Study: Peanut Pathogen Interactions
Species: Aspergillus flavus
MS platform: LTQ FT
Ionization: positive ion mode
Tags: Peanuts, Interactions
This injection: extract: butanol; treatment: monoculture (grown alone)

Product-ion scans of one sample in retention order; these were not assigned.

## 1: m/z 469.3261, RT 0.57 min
170.9832,6.33 188.8978,10.11 329.1414,100.00 330.1276,15.58

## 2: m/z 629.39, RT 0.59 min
331.1785,16.76 375.2213,20.41 409.2385,16.09 507.1847,20.84 538.3475,15.70 570.3311,21.02 572.3127,28.44 573.4266,13.49 583.4487,11.98 584.4178,25.54 585.3652,12.19 591.2312,21.15 592.2495,24.89 597.2709,12.60 600.0481,13.94 610.4421,100.00 611.3940,44.04 612.3804,22.79

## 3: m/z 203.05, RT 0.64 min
86.0470,15.10 112.8500,5.08 121.0617,3.96 129.0248,10.19 132.0535,2.95 133.1128,7.68 142.9102,29.79 147.0845,6.08 156.9317,40.89 159.1109,4.24 161.0508,16.31 170.1649,3.20 171.1107,13.83 175.0389,12.08 183.9489,6.35 185.0677,100.00 186.0229,7.91 193.2327,3.19

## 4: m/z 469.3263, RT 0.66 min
170.8797,6.90 188.9934,11.32 329.1163,100.00 330.1151,18.29

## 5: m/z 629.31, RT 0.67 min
331.0858,30.40 375.1912,46.46 409.2225,18.07 507.1940,22.53 541.3395,20.61 570.3492,24.73 572.2684,36.13 582.3228,14.86 583.4979,13.64 584.3661,25.51 585.3645,17.09 591.1965,34.28 592.2745,37.28 593.2051,14.71 596.3094,18.97 610.4772,100.00 611.4052,51.66 612.3446,20.37

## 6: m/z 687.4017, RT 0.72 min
375.1817,44.36 419.2228,48.85 437.4575,12.65 459.1967,43.31 525.3606,17.48 599.3947,14.10 630.1276,19.70 631.3276,25.71 640.3399,27.10 641.3779,17.61 643.3520,38.40 650.5175,15.11 651.4234,14.31 654.4581,73.83 655.4131,52.98 659.3389,13.95 668.3796,82.67 669.3196,100.00

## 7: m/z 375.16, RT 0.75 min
249.1166,56.35 255.2129,23.80 275.1280,17.64 290.2172,20.64 291.1957,16.37 300.1967,30.59 313.3293,15.87 314.2737,45.19 315.1909,16.77 318.2084,26.20 319.2037,23.38 329.1368,18.18 331.2363,48.58 347.1085,18.47 356.3438,65.09 357.1733,100.00 358.2352,19.45 359.2969,42.82

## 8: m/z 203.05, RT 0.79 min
86.0522,47.53 112.9565,11.54 116.0866,3.98 116.8601,5.10 119.0465,6.01 132.0746,14.55 143.0091,28.32 145.0288,5.35 146.9770,18.79 157.0259,64.40 158.9626,13.50 161.1197,26.42 169.0694,4.73 171.0648,16.27 173.0792,7.03 174.9949,37.55 184.0311,8.44 185.0384,100.00

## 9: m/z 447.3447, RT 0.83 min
148.9219,96.97 166.9904,42.26 260.1795,18.97 300.2646,22.17 303.0904,41.94 307.0206,34.84 321.0844,18.13 373.1682,15.62 387.0963,18.80 389.3190,16.14 401.2058,20.40 403.2453,32.47 411.1911,20.02 415.2550,41.09 428.5211,46.02 429.2727,100.00 430.3407,29.30 430.9658,76.90

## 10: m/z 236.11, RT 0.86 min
70.0678,16.44 110.0778,16.25 111.1133,17.64 162.0816,13.71 163.0447,54.64 166.0007,33.64 166.8078,10.03 174.0661,14.26 179.1112,20.37 189.9820,50.98 191.0899,22.31 191.9805,16.22 194.2082,10.41 207.1295,23.91 208.1411,70.80 217.8870,100.00 218.9349,16.00 221.1103,30.62

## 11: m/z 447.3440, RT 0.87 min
260.2132,29.83 300.2438,31.47 303.0079,46.34 321.1262,17.16 331.2168,19.07 375.2336,24.71 387.2440,19.57 389.2403,23.43 390.3248,16.32 401.1827,21.39 402.2467,30.22 403.2196,33.76 411.1084,17.41 415.2584,47.36 428.3175,36.96 429.2398,100.00 430.2762,22.74 431.0777,18.37

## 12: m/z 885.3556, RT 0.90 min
649.2666,31.30 689.1774,28.32 729.2803,3.88 767.1674,100.00 807.1705,67.19
